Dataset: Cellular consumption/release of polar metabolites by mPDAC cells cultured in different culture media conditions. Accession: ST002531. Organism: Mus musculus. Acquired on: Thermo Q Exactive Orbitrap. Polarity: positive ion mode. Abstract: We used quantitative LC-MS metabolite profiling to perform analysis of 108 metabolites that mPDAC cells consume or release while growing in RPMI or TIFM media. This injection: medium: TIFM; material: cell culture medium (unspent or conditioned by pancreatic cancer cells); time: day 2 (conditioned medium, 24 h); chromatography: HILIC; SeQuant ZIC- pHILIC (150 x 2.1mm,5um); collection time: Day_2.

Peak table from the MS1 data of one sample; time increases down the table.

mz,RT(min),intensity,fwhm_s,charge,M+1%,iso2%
204.086,6.51,5.2e5,14,-,-,-
294.447,6.51,2.9e5,18,-,-,-
212.140,6.51,2.8e5,82,-,-,-
204.152,6.53,8.6e5,8,-,-,-
204.080,6.53,3.6e5,18,-,-,-
141.040,6.55,9.1e5,17,-,-,-
424.008,6.55,8.5e5,15,-,-,-
343.191,6.55,5.5e5,18,-,-,-
678.792,6.55,4.5e5,13,-,-,-
92.482,6.55,2.6e5,17,-,-,-
132.109,6.57,6.1e5,20,-,-,-
553.809,6.57,4.8e5,8,-,-,-
132.118,6.59,6.1e5,15,-,-,-
132.087,6.59,5.1e5,15,-,-,-
86.420,6.59,3.3e5,8,-,-,-
221.040,6.59,3.3e5,13,-,-,-
106.087,6.59,3.2e5,12,-,-,-
133.099,6.61,8.8e5,10,-,-,-
188.443,6.61,7.3e5,8,-,-,-
865.309,6.63,6.9e5,19,-,-,-
159.560,6.63,5.8e5,17,-,-,-
108.151,6.63,4.4e5,7,-,-,-
753.797,6.63,4.2e5,18,-,-,-
119.328,6.63,4.2e5,18,-,-,-
94.786,6.63,3.9e5,12,-,-,-
270.086,6.63,3.9e5,7,-,-,-
224.263,6.63,3.8e5,10,-,-,-
74.213,6.63,3.3e5,7,-,-,-
423.995,6.65,7.9e5,11,-,-,-
307.045,6.65,6.0e5,20,-,-,-
865.335,6.65,5.8e5,11,-,-,-
272.080,6.65,5.7e5,17,-,-,-
159.444,6.65,5.4e5,17,-,-,-
256.781,6.65,4.5e5,13,-,-,-
294.449,6.65,4.4e5,12,-,-,-
140.037,6.65,4.4e5,20,-,-,-
162.562,6.65,4.2e5,14,-,-,-
237.907,6.65,4.1e5,17,-,-,-
119.963,6.65,4.0e5,6,-,-,-
264.963,6.65,3.8e5,20,-,-,-
201.665,6.65,3.6e5,13,-,-,-
232.650,6.65,3.6e5,18,-,-,-
98.002,6.65,3.6e5,11,-,-,-
211.764,6.65,3.5e5,27,-,-,-
85.194,6.65,3.3e5,8,-,-,-
301.952,6.65,3.2e5,13,-,-,-
81.207,6.65,3.2e5,15,-,-,-
411.558,6.65,3.1e5,18,-,-,-
566.678,6.65,2.7e5,11,-,-,-
74.852,6.65,2.6e5,20,-,-,-
86.032,6.65,2.5e5,15,-,-,-
73.306,6.65,2.4e5,8,-,-,-
94.340,6.65,2.3e5,8,-,-,-
321.203,6.67,6.7e5,12,-,-,-
523.459,6.67,5.4e5,18,-,-,-
216.328,6.67,4.9e5,23,-,-,-
288.193,6.67,4.5e5,11,-,-,-
245.196,6.67,4.5e5,18,-,-,-
149.338,6.67,4.4e5,15,-,-,-
184.731,6.67,4.3e5,19,-,-,-
168.776,6.67,4.1e5,19,-,-,-
312.401,6.67,4.1e5,11,-,-,-
158.611,6.67,3.8e5,19,-,-,-
107.608,6.67,3.8e5,19,-,-,-
541.365,6.67,3.7e5,11,-,-,-
320.607,6.67,3.7e5,13,-,-,-
130.864,6.67,3.6e5,18,-,-,-
256.784,6.67,3.6e5,20,-,-,-
176.483,6.67,3.6e5,18,-,-,-
341.048,6.67,3.4e5,13,-,-,-
74.228,6.67,3.3e5,13,-,-,-
89.217,6.67,3.3e5,20,-,-,-
111.505,6.67,3.3e5,8,-,-,-
90.458,6.67,3.1e5,11,-,-,-
411.564,6.67,3.1e5,17,-,-,-
82.647,6.67,3.1e5,20,-,-,-
85.261,6.67,3.0e5,19,-,-,-
193.571,6.67,2.7e5,6,-,-,-
103.912,6.67,2.7e5,6,-,-,-
70.637,6.67,2.4e5,13,-,-,-
80.151,6.67,2.4e5,11,-,-,-
638.012,6.69,9.4e5,19,-,-,-
372.152,6.69,8.4e5,15,-,-,-
350.418,6.69,5.4e5,19,-,-,-
90.042,6.69,4.3e5,13,-,-,-
92.482,6.69,4.0e5,13,-,-,-
395.818,6.69,4.0e5,13,-,-,-
144.157,6.69,3.9e5,18,-,-,-
287.220,6.69,3.9e5,19,-,-,-
173.116,6.69,3.7e5,19,-,-,-
104.427,6.69,3.6e5,19,-,-,-
115.618,6.69,3.6e5,15,-,-,-
97.533,6.69,3.5e5,20,-,-,-
179.950,6.69,3.4e5,13,-,-,-
79.115,6.69,3.4e5,17,-,-,-
155.740,6.69,3.3e5,14,-,-,-
74.540,6.69,3.1e5,23,-,-,-
146.713,6.69,3.0e5,26,-,-,-
99.431,6.69,2.9e5,21,-,-,-
74.222,6.69,2.8e5,10,-,-,-
485.011,6.69,2.6e5,26,-,-,-
159.505,6.71,7.4e5,13,-,-,-
336.085,6.71,7.4e5,18,-,-,-
469.814,6.71,4.9e5,17,-,-,-
250.889,6.71,4.8e5,18,-,-,-
85.196,6.71,4.8e5,13,-,-,-
294.444,6.71,4.7e5,8,-,-,-
159.090,6.71,4.5e5,11,-,-,-
311.033,6.71,4.2e5,11,-,-,-
98.811,6.71,3.8e5,12,-,-,-
271.361,6.71,3.7e5,10,-,-,-
197.556,6.71,3.7e5,26,-,-,-
227.562,6.71,3.4e5,13,-,-,-
98.953,6.71,3.3e5,15,-,-,-
165.625,6.71,3.2e5,19,-,-,-
373.062,6.71,2.8e5,14,-,-,-
81.562,6.71,2.8e5,23,-,-,-
75.486,6.71,2.4e5,10,-,-,-
335.029,6.73,5.0e5,8,-,-,-
138.043,6.73,4.0e5,12,-,-,-
192.273,6.73,4.0e5,26,-,-,-
118.121,6.75,8.6e5,13,-,-,-
422.128,6.77,4.4e5,10,-,-,-
118.106,6.79,7.1e5,17,-,-,-
114.066,6.79,6.1e5,10,-,-,-
286.098,6.79,5.4e5,10,-,-,-
376.140,6.79,5.2e5,14,-,-,-
159.445,6.79,3.6e5,5,-,-,-
418.140,6.81,7.7e5,12,-,-,-
140.069,6.81,5.3e5,10,-,-,-
151.057,6.81,5.2e5,18,-,-,-
125.071,6.81,3.5e5,138,-,-,-
341.137,6.81,2.1e5,11,-,-,-
473.179,6.83,6.4e5,12,1,33,-
120.102,6.83,6.3e5,76,-,-,-
678.793,6.83,5.2e5,6,-,-,-
150.067,6.83,5.0e5,13,-,-,-
191.085,6.83,5.0e5,13,-,-,-
248.150,6.83,3.0e5,12,-,-,-
193.134,6.83,2.6e5,78,-,-,-
391.285,6.83,2.6e5,41,-,-,-
102.055,6.83,2.4e5,10,-,-,-
477.167,6.85,4.8e5,8,-,-,-
216.135,6.85,3.2e5,19,-,-,-
74.024,6.85,2.1e5,12,-,-,-
424.006,6.87,3.1e5,8,-,-,-
95.342,6.87,2.6e5,5,-,-,-
194.023,6.87,2.1e5,12,-,-,-
282.120,6.87,1.9e5,13,-,-,-
78.587,6.87,1.7e5,5,-,-,-
85.203,6.87,9.6e4,8,-,-,-
313.177,6.89,2.6e5,75,-,-,-
416.186,6.89,1.4e5,11,-,-,-
227.080,6.89,1.2e5,20,-,-,-
90.458,6.89,9.2e4,7,-,-,-
151.058,6.91,9.6e5,12,-,-,-
144.081,6.91,5.1e5,13,-,-,-
361.147,6.91,2.8e5,14,-,-,-
239.107,6.91,2.3e5,20,-,-,-
187.085,6.91,2.3e5,23,-,-,-
98.819,6.91,1.3e5,8,-,-,-
150.069,6.93,3.2e5,14,-,-,-
638.030,6.93,2.8e5,14,-,-,-
197.019,6.93,2.2e5,10,-,-,-
409.188,6.93,2.0e5,10,-,-,-
134.032,6.93,1.5e5,8,-,-,-
270.036,6.93,1.2e5,6,-,-,-
139.018,6.93,1.1e5,6,-,-,-
136.105,6.93,1.1e5,8,-,-,-
312.404,6.93,8.9e4,5,-,-,-
121.901,6.93,8.4e4,13,-,-,-
72.699,6.93,6.2e4,8,-,-,-
355.369,6.95,4.1e5,102,-,-,-
150.075,6.95,4.0e5,7,-,-,-
132.081,6.95,3.4e5,17,-,-,-
138.043,6.95,1.8e5,7,-,-,-
157.071,6.95,1.6e5,13,-,-,-
257.170,6.95,1.5e5,18,-,-,-
152.066,6.95,1.5e5,13,-,-,-
172.097,6.95,1.3e5,12,-,-,-
150.010,6.95,1.3e5,14,-,-,-
367.236,6.95,1.0e5,11,-,-,-
138.038,6.95,9.5e4,6,-,-,-
73.611,6.95,8.9e4,8,-,-,-
74.540,6.95,6.6e4,11,-,-,-
159.092,6.97,6.1e5,17,-,-,-
249.062,6.97,2.4e5,13,-,-,-
130.066,6.97,1.8e5,17,-,-,-
143.073,6.97,1.5e5,15,-,-,-
262.145,6.97,1.1e5,32,-,-,-
159.447,6.97,1.1e5,6,-,-,-
469.808,6.97,9.8e4,20,-,-,-
146.061,6.99,7.2e5,18,-,-,-
90.092,6.99,5.8e5,15,-,-,-
150.045,6.99,2.1e5,7,-,-,-
244.191,6.99,2.0e5,14,-,-,-
113.108,6.99,1.3e5,14,-,-,-
443.230,6.99,1.1e5,11,-,-,-
184.109,6.99,8.0e4,5,-,-,-
120.066,6.99,7.6e4,17,-,-,-
